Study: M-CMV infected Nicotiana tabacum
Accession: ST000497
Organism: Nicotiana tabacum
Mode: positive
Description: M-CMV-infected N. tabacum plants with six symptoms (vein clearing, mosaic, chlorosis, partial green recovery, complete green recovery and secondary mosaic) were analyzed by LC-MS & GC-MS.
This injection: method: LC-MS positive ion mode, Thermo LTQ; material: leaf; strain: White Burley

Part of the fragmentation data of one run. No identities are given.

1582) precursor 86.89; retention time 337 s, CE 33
86.86:100 54.92:1 68.91:1

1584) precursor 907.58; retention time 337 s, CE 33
553.37:100 554.41:28 629.33:14 630.31:4 628.53:3 597.26:3

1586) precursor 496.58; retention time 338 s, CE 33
478.56:100 184.09:34 479.52:18

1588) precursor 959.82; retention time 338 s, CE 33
681.51:100 682.55:27 519.59:7 797.80:5 798.81:3 520.61:2

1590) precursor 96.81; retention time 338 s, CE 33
96.77:100 69.03:1

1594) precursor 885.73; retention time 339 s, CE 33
607.43:100 547.38:51 608.48:26 857.76:15 548.45:13 858.78:7 579.47:4 575.51:3

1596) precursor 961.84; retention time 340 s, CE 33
681.59:100 682.57:37 683.61:9 797.74:5 519.56:5 798.74:3

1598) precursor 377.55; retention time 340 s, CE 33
359.20:100 360.28:45 194.89:37 361.36:13 358.00:11 320.35:10 319.36:9 270.08:9 344.46:8 149.03:8 291.14:6 179.31:6 133.25:5 247.23:5 309.42:4 302.19:4 235.35:4 278.27:4 350.43:4 177.07:4 332.56:3 171.25:3 336.22:3 335.52:3 341.65:3 377.43:3 375.98:3 234.59:3 322.28:3 346.29:3

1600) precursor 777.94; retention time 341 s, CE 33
495.54:100 523.53:42 496.49:21 524.52:8

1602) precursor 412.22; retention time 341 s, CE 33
338.97:100 283.27:6

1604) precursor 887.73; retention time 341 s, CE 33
607.38:100 609.47:39 591.38:38 547.41:38 608.46:37 548.37:16 857.79:14 869.59:10 610.47:9 858.84:7 592.42:6 549.43:4 531.54:4 283.19:3 575.48:3 579.53:3 870.63:2

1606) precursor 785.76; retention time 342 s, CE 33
491.47:100 535.48:39 492.51:19 536.59:8 715.53:5

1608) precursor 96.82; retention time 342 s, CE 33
95.92:100 96.88:24

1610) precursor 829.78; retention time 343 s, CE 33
519.50:100 551.47:57 520.51:21 552.54:11 731.65:7 333.36:6 535.59:4 453.43:3 717.54:3 732.70:2 691.70:2

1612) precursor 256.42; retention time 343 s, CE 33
87.95:100 102.02:97 116.02:48 130.07:32 172.09:21 200.17:21 186.32:21 144.18:19 158.04:19 214.27:14 97.09:13 100.04:10 82.89:8 135.08:7 95.03:7 111.05:6 108.92:6 103.03:6 88.88:5 84.99:5 85.95:5 80.90:5 139.14:5 120.91:5 93.00:4 107.02:4 149.10:4 219.26:4 228.47:4 116.97:3 113.98:3 123.05:3 163.06:3 128.18:3 187.14:3 177.26:2

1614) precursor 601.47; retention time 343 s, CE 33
583.61:100 509.33:32 491.64:25 221.12:21 565.66:11 520.42:11 584.70:9 393.45:5 375.41:5 301.33:4 287.39:4 521.53:4 299.32:4 209.26:4 464.56:3 300.35:3 203.13:3 425.43:3 367.61:3 325.30:3 427.28:3 391.63:3 311.39:3 223.26:3 313.33:2 377.08:2 207.13:2 421.49:2 181.09:2 285.38:2 312.42:2 263.27:2 399.54:2 247.32:2 527.61:2 419.47:2

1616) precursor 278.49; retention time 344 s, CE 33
148.99:100 204.97:97 233.17:13 204.25:10 223.17:10 234.23:4 90.98:2 201.17:2 191.14:2

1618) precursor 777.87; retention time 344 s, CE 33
521.50:100 497.53:85 495.45:68 523.55:25 522.52:24 498.54:20 496.70:17 524.51:6

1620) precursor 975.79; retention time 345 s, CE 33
681.53:100 697.63:59 682.52:31 698.68:17 813.66:10 519.59:7 814.68:4 535.52:4 905.67:3 405.29:2

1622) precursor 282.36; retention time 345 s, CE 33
265.33:100 247.24:86 149.08:7 266.36:7 177.20:7 163.10:7 135.17:7 248.26:6 184.22:5 212.22:5 170.12:4 198.15:4 191.29:4 95.05:4 123.06:4 127.96:4 137.16:3 156.17:3 226.33:3 151.20:3 109.06:3 167.09:3 97.09:3 139.05:3 120.93:3 114.01:2 110.92:2 142.13:2 124.94:2 165.11:2 153.15:2 181.26:2

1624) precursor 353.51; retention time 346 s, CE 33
335.50:100 317.33:72 336.54:47 299.41:45 269.46:36 321.00:30 261.12:20 302.64:17 252.21:15 306.42:13 216.68:13 323.80:11 318.54:10 271.14:9 284.44:9 279.34:9 151.02:9 319.70:8 200.14:8 227.15:5 286.51:5 262.19:4

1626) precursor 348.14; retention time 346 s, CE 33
331.11:100 330.49:7 313.47:2

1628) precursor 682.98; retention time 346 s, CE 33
369.28:100 425.46:91 519.49:39 370.41:35 427.50:33 665.74:31 426.57:28 651.74:28 371.42:25 667.54:25 520.57:24 668.77:20 349.37:17 405.26:17 413.11:17 666.55:17 647.65:16 663.80:16 521.64:16 403.20:16 664.84:15 649.84:14 502.71:14 367.32:11 497.63:10 645.95:10 505.76:10 507.72:9 607.64:9 347.43:9 264.33:8 608.65:8 503.57:7 387.45:7 639.63:7 504.80:7

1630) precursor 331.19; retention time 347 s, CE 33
313.27:100

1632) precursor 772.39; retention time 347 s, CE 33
313.45:100 493.29:97 519.50:87 575.71:53 337.35:49 593.48:31 520.58:28 494.43:26 735.64:22 753.76:20 592.71:16 736.68:15 483.47:13 752.68:10 737.67:10 441.49:9 517.52:8 755.13:8 613.81:7 711.61:7 591.36:6 609.78:6 484.58:5 565.63:5 497.76:4 577.77:4 608.62:4 319.43:4 497.03:3 245.15:3 717.58:3 740.47:3 479.53:3 573.60:3 515.51:3 486.54:3

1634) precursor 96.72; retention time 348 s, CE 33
95.82:100 96.91:16

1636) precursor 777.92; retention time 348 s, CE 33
521.51:100 497.56:61 522.54:22 498.54:13

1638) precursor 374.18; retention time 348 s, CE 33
357.22:100 339.51:43

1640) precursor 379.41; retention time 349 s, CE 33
361.59:100 250.16:44 362.22:43 343.75:7 337.24:6 334.71:6 307.41:6 251.35:5 352.41:4 242.86:4 286.86:4 347.58:4 319.58:4 312.31:3 123.14:3 333.47:3 303.59:3 304.74:3 173.40:3 267.63:3 293.04:2 194.75:2 365.00:2

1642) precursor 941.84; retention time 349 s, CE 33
659.63:100 685.54:76 660.57:30 686.57:21 779.75:9 497.56:8 780.87:5 523.49:4 405.30:3 347.27:2

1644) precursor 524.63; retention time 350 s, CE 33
506.55:100 184.04:34 507.60:16 211.04:13 267.16:2 313.33:2

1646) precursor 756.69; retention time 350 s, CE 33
500.56:100 738.74:97 496.71:71 737.97:60 721.66:58 496.03:49 455.30:49 410.32:43 696.69:38 559.00:37 573.80:35 695.72:33 478.56:29 744.71:29 479.69:28 718.93:27 579.87:27 439.12:27 720.61:25 382.82:24 526.35:23 377.38:23 739.77:21 578.17:20 460.55:20 509.70:19 341.42:18 595.07:18 724.43:17 723.77:16 518.48:16 469.60:15 614.99:15 353.06:14 503.51:13 538.79:13

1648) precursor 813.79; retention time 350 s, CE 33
519.48:100 535.40:69 520.50:22 536.48:16 703.64:5 425.43:2

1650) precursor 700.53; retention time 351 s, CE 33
683.52:100 429.35:59 682.86:25 357.30:24 681.61:17 430.30:10 443.31:7 375.14:7 601.85:5 680.91:5 537.47:4 663.56:4 669.45:4 269.38:4 385.26:3 652.57:3 664.62:3 387.41:3 427.41:2 643.65:2 661.82:2 538.67:2 253.20:2 546.47:2 641.61:2

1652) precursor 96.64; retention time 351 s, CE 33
95.88:100 96.96:17

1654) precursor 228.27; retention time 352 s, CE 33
193.11:100 211.16:66 175.15:54 210.30:50 158.86:24 194.19:6 176.13:5 94.91:4 96.91:4 151.07:4 109.06:3 147.08:2 133.02:2 212.33:2 134.92:2 129.06:2

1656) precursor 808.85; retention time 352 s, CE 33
495.53:100 749.65:95 553.37:60 523.56:34 497.51:28 551.44:27 748.66:26 496.59:26 525.56:22 625.72:20 789.65:13 522.56:10 707.73:10 554.37:10 335.26:10 524.57:9 624.91:9 791.73:9 750.50:9 628.70:9 747.43:8 776.02:7 527.66:7 610.58:7 790.55:7 693.81:7 708.70:6 531.47:6 709.80:5 645.90:5 519.42:5 555.63:5 536.55:4 537.68:4 772.63:4 623.89:4

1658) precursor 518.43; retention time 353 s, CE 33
483.50:100 245.26:2

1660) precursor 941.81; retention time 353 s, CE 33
685.59:100 659.55:96 686.63:31 660.61:28 779.75:12 497.54:7 523.48:5 780.75:5 405.36:4 587.53:3 524.56:2 498.54:2 347.22:2 661.57:2

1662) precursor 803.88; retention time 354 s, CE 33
521.45:100 523.51:89 522.49:23 524.52:21 745.57:9 621.66:3
